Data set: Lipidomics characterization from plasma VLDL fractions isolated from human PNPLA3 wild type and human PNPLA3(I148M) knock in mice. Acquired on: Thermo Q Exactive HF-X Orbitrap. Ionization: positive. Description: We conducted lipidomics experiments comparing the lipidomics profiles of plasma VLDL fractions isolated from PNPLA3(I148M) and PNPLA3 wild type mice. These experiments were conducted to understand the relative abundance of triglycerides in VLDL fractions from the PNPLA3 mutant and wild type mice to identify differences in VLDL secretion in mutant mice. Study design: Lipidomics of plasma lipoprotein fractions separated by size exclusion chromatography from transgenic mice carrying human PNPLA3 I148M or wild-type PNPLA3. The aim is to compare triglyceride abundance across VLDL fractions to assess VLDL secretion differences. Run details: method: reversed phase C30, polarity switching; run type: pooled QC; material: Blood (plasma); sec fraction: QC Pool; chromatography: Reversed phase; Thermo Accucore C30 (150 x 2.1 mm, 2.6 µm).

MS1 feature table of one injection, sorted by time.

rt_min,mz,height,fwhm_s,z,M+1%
17.70,211.1805,2.4e5,25,-,-
17.70,241.1294,1.8e5,24,-,-
17.72,255.1564,4.8e5,63,-,-
17.72,203.1390,2.4e5,25,-,-
17.72,243.1452,2.4e5,24,-,-
17.72,271.2266,2.1e5,25,-,-
17.73,231.1350,1.9e5,24,-,-
17.75,229.1547,2.7e5,25,-,-
17.75,686.2022,2.2e5,24,-,-
17.75,265.2023,1.7e5,22,-,-
17.76,211.1329,4.9e5,26,-,-
17.76,908.2597,3.4e5,25,-,-
17.76,571.4616,2.7e5,24,-,-
17.76,310.2351,2.6e5,24,-,-
17.76,240.1453,1.8e5,23,-,-
17.76,269.1606,1.8e5,22,-,-
17.76,665.5995,1.7e5,14,-,-
17.78,691.6120,3.7e5,26,-,-
17.79,413.2662,3.8e5,25,-,-
17.79,676.6034,3.6e5,6,1,49
17.79,299.1827,3.5e5,28,-,-
17.79,664.4576,2.6e5,25,-,-
17.79,315.1775,2.4e5,23,-,-
17.79,425.3665,2.2e5,23,-,-
17.79,281.1222,1.8e5,23,-,-
17.79,705.5914,1.8e5,23,-,-
17.82,207.0853,2.0e5,22,-,-
17.84,331.1124,2.5e5,23,-,-
17.84,392.3135,2.2e5,22,-,-
17.84,279.1064,2.0e5,24,-,-
17.85,261.1097,8.3e5,54,-,-
17.85,685.2046,2.7e5,25,-,-
17.87,353.1547,2.1e5,23,-,-
17.87,759.2231,2.0e5,24,-,-
17.87,329.1932,1.9e5,22,-,-
17.87,311.2557,1.7e5,21,-,-
17.88,365.1358,4.3e5,27,-,-
17.88,681.4848,2.3e5,24,-,-
17.90,760.6670,1.9e5,23,-,-
17.91,1041.2836,7.4e5,5,1,98
17.91,1040.2834,6.7e5,5,-,-
17.91,1007.8643,2.4e5,25,-,-
17.93,409.3121,2.2e5,24,-,-
17.93,374.3027,2.0e5,23,-,-
17.94,920.3125,5.5e5,5,1,79
17.94,215.1255,4.0e5,25,-,-
17.94,344.1762,2.8e5,26,-,-
17.94,376.3186,2.7e5,24,-,-
17.94,283.2243,2.4e5,23,-,-
17.94,339.1776,1.8e5,22,-,-
17.94,672.5261,1.7e5,22,-,-
17.96,253.2022,3.0e5,24,-,-
17.96,213.1096,2.8e5,25,-,-
17.96,406.3292,2.6e5,25,1,43
17.96,658.5969,2.5e5,24,-,-
17.96,332.1491,2.5e5,25,-,-
17.96,343.2243,1.8e5,22,-,-
17.96,268.1762,1.7e5,22,-,-
17.97,947.9125,1.1e6,6,1,68
17.97,1055.9457,4.1e5,6,1,74
17.97,207.1605,2.5e5,25,-,-
17.97,227.1755,2.4e5,26,-,-
17.97,280.0967,2.0e5,23,-,-
17.97,1026.9323,1.7e5,4,-,-
17.99,244.1908,4.4e5,29,-,-
18.00,584.4737,2.8e5,26,-,-
18.00,686.4398,1.8e5,23,-,-
18.02,648.6296,5.8e5,5,1,43
18.02,684.2035,4.5e5,135,-,-
18.02,284.2947,2.1e5,24,-,-
18.02,517.2566,2.0e5,24,-,-
18.02,219.1449,1.9e5,23,-,-
18.02,341.1934,1.7e5,22,-,-
18.03,739.5723,2.2e5,24,-,-
18.03,339.1393,1.9e5,22,-,-
18.05,272.1548,2.5e5,24,-,-
18.06,705.6389,3.5e5,24,-,-
18.08,254.0941,2.8e5,24,-,-
18.09,214.2166,4.2e5,88,-,-
18.09,237.1337,2.1e5,24,-,-
18.11,399.3082,5.0e5,28,-,-
18.11,391.2837,4.3e5,27,-,-
18.11,498.4003,3.6e5,29,-,-
18.12,614.4843,6.3e5,292,-,-
18.12,240.1148,4.4e5,54,-,-
18.14,341.2663,5.9e5,30,-,-
18.14,264.8251,3.8e5,5,-,-
18.14,295.1877,2.5e5,48,-,-
18.15,224.8616,7.7e5,7,-,-
18.15,563.5332,6.4e5,9,-,-
18.15,556.4424,6.1e5,85,-,-
18.15,221.1397,5.1e5,52,-,-
18.15,605.5992,5.0e5,11,-,-
18.15,319.1725,4.5e5,11,-,-
18.15,600.4684,4.0e5,9,-,-
18.15,747.5240,4.0e5,8,-,-
18.15,253.1407,3.4e5,53,-,-
18.15,269.1719,3.3e5,20,-,-
18.16,224.8572,1.0e6,7,-,-
18.16,226.9515,4.0e5,113,-,-
18.16,363.3102,3.6e5,19,-,-
18.18,1062.2454,1.1e6,8,-,-
18.18,1055.4683,9.6e5,6,-,-
18.18,1061.2406,7.3e5,9,-,-
18.18,213.1598,5.4e5,39,-,-
18.18,729.6570,4.3e5,10,-,-
18.18,257.1244,4.3e5,52,-,-
18.19,584.4736,3.8e5,22,-,-
18.21,980.2787,6.2e5,17,-,-
18.21,365.1358,4.1e5,22,-,-
18.21,239.1272,4.0e5,22,-,-
18.21,443.1832,3.1e5,19,-,-
18.21,270.2428,2.4e5,7,-,-
18.21,231.1592,2.4e5,20,-,-
18.21,214.1299,2.2e5,20,-,-
18.22,211.1329,5.3e5,21,-,-
18.22,413.2660,4.6e5,20,1,35
18.22,230.1238,4.3e5,90,-,-
18.22,688.6398,4.2e5,20,-,-
18.22,415.3031,3.5e5,23,-,-
18.22,395.3538,2.9e5,20,-,-
18.22,255.2178,2.7e5,22,-,-
18.22,283.2243,2.4e5,19,-,-
18.22,235.1301,2.3e5,19,-,-
18.22,577.5678,2.1e5,17,-,-
18.22,283.1874,1.8e5,19,-,-
18.24,408.3085,8.9e5,46,-,-
18.24,985.8845,5.1e5,18,-,-
18.24,680.4808,4.7e5,52,-,-
18.24,683.6577,2.9e5,20,-,-
18.24,253.2022,2.9e5,22,-,-
18.24,425.2873,2.5e5,19,-,-
18.24,279.0933,2.2e5,19,-,-
18.24,423.3450,2.1e5,20,-,-
18.25,709.6132,3.6e5,20,-,-
18.25,269.1605,1.8e5,18,-,-
18.27,336.3107,2.9e5,19,-,-
18.27,285.1669,2.1e5,19,-,-
18.27,219.1450,2.0e5,19,-,-
18.27,759.2231,1.9e5,18,-,-
18.27,279.1063,1.8e5,18,-,-
18.27,210.1601,1.8e5,19,-,-
18.28,275.1238,3.3e5,19,-,-
18.28,691.6117,3.1e5,19,-,-
18.28,517.2564,2.1e5,19,-,-
18.30,1006.8608,6.8e5,75,-,-
18.30,253.1271,3.4e5,20,-,-
18.30,908.2592,2.4e5,18,-,-
18.30,259.1400,2.1e5,19,-,-
18.30,226.0991,2.0e5,17,-,-
18.30,276.1190,1.8e5,19,-,-
18.31,285.1307,6.1e5,21,-,-
18.31,341.1932,1.9e5,16,-,-
18.31,415.2113,1.8e5,18,-,-
18.31,265.0907,1.8e5,18,-,-
18.33,679.5757,5.1e5,21,1,53
18.33,299.1097,4.6e5,19,-,-
18.33,685.4360,3.6e5,21,-,-
18.33,705.6385,3.5e5,20,-,-
18.33,986.8887,2.7e5,16,-,-
18.33,983.2771,2.5e5,19,-,-
18.33,760.6658,2.1e5,17,-,-
18.33,354.3366,2.0e5,19,-,-
18.33,833.2416,1.9e5,17,-,-
18.34,832.2407,2.1e5,19,-,-
18.34,353.1544,2.1e5,19,-,-
18.36,758.2221,2.1e5,18,-,-
18.37,1116.3012,5.8e5,4,1,56
18.37,1114.3016,4.7e5,6,1,99
18.37,306.2718,2.6e5,19,-,-
18.37,243.1452,2.4e5,19,-,-
18.37,409.3122,2.4e5,19,-,-
18.37,705.5910,1.9e5,18,-,-
18.39,325.1616,2.2e5,20,-,-
18.39,209.1536,1.8e5,17,-,-
18.40,812.6981,2.3e5,5,-,-
18.41,376.3185,3.3e5,20,-,-
18.41,333.1880,2.5e5,18,-,-
18.41,963.9065,2.4e5,20,-,-
18.41,260.1353,1.8e5,19,-,-
18.43,994.3307,3.6e5,4,1,96
18.43,241.1294,1.9e5,17,-,-
18.43,686.2017,1.9e5,20,-,-
18.43,287.1465,1.8e5,17,-,-
18.43,231.1201,1.8e5,17,-,-
18.46,227.1754,2.5e5,20,-,-
18.46,231.0935,2.3e5,19,-,-
18.46,293.2698,1.8e5,17,-,-
18.46,786.6852,1.8e5,18,-,-
18.47,215.1254,4.1e5,19,-,-
18.47,323.2984,3.6e5,20,-,-
18.49,1026.9300,3.2e5,4,1,83
18.49,332.1490,2.6e5,20,-,-
18.49,227.1869,2.5e5,21,-,-
18.49,591.5648,2.3e5,20,-,-
18.49,1011.9190,2.2e5,5,-,-
18.49,681.4844,2.1e5,19,-,-
18.49,1052.9479,2.1e5,4,-,-
18.49,248.1352,1.9e5,19,-,-
18.50,984.9068,1.1e6,5,1,82
